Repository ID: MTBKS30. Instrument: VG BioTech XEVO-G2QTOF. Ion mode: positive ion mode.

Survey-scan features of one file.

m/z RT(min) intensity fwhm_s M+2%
320.867 0.79 1.5e4 1 38
404.828 0.79 2.2e3 1 49
488.790 0.80 2.8e3 1 -
964.537 0.81 2.0e3 1 -
710.656 0.81 2.3e3 2 -
374.809 0.81 2.7e3 2 -
962.539 0.81 1.9e3 1 -
290.848 0.82 4.7e4 2 33
546.730 0.82 2.1e3 2 -
1048.499 0.82 2.0e3 1 -
206.887 0.82 3.8e4 2 24
626.695 0.82 2.9e3 2 -
878.580 0.82 2.0e3 2 75
628.694 0.82 1.9e3 2 -
794.616 0.82 1.9e3 2 -
294.846 0.82 1.7e3 2 -
542.733 0.82 1.8e4 2 53
458.771 0.82 1.5e4 2 50
124.923 0.82 3.9e3 2 -
122.925 0.82 2.6e4 3 -
376.102 0.83 1.8e3 2 -
630.781 0.83 2.7e3 1 -
628.780 0.83 4.8e3 1 -
544.819 0.83 3.8e3 1 41
214.048 0.83 2.9e3 2 -
292.935 0.83 1.5e4 1 22
376.896 0.83 5.8e3 1 -
460.858 0.83 3.6e3 1 -
181.962 0.83 2.4e3 1 -
390.912 0.84 2.7e3 1 -
462.944 0.84 2.6e3 0 -
306.951 0.84 2.6e3 1 -
546.909 0.84 1.8e3 1 -
208.973 0.84 4.7e4 1 16
476.961 0.84 2.0e3 1 -
351.970 0.84 1.7e3 1 -
219.027 0.84 1.7e3 1 -
378.983 0.84 2.3e4 1 21
222.989 0.84 2.2e4 1 13
392.999 0.84 1.3e4 1 25
211.085 0.84 3.7e3 1 -
212.845 0.85 4.4e3 2 -
104.107 0.85 1.5e4 2 -
185.033 0.85 2.2e4 1 9
296.067 0.85 7.4e3 1 12
171.017 0.85 6.4e3 1 -
360.106 0.85 4.4e3 1 6
167.022 0.85 3.6e3 1 -
158.082 0.85 1.9e3 2 -
175.119 0.85 1.0e4 1 -
173.129 0.85 1.5e4 1 -
381.080 0.85 7.2e3 1 -
176.093 0.86 1.1e4 2 -
322.150 0.86 8.4e3 2 -
142.087 0.86 1.9e4 1 -
304.151 0.86 7.5e3 2 -
125.060 0.86 2.5e3 2 -
286.140 0.86 2.4e3 2 -
160.097 0.86 5.3e4 2 -
133.061 0.86 2.7e4 2 1
293.146 0.86 3.4e3 2 -
116.035 0.86 3.4e3 1 -
259.113 0.86 2.4e3 2 -
147.077 0.86 1.2e5 2 1
184.074 0.86 2.9e3 2 -
130.050 0.87 2.0e5 2 1
84.045 0.87 1.3e4 2 -
101.072 0.87 3.1e3 2 -
291.131 0.87 3.1e3 2 -
87.056 0.87 2.6e3 2 -
258.111 0.87 2.7e4 2 -
134.045 0.87 2.4e3 2 -
102.055 0.87 5.3e3 2 -
120.066 0.87 2.6e3 2 -
134.081 0.87 2.1e3 2 -
148.061 0.87 3.2e4 2 2
159.077 0.88 4.3e3 2 -
176.102 0.88 4.4e3 2 -
357.027 0.89 2.7e3 2 -
262.104 0.89 1.9e3 2 -
357.024 0.89 2.7e3 2 -
118.087 0.89 8.3e3 2 -
98.985 0.90 2.3e3 2 -
138.055 0.92 3.1e4 3 -
438.046 0.93 2.1e3 3 -
291.048 0.93 2.0e3 3 -
116.071 0.93 2.6e4 2 -
247.059 0.93 1.9e3 3 -
276.120 0.93 6.5e3 3 -
231.027 0.93 3.7e3 3 -
383.080 0.93 3.1e3 4 -
146.118 0.94 3.3e3 4 -
246.062 0.94 7.3e3 3 -
95.050 0.94 6.1e3 3 -
174.040 0.94 2.7e3 3 -
117.074 0.94 1.8e3 2 -
147.068 0.94 1.6e4 2 -
157.050 0.94 1.5e4 3 -
111.044 0.94 1.4e4 3 2
69.034 0.94 3.8e3 3 -
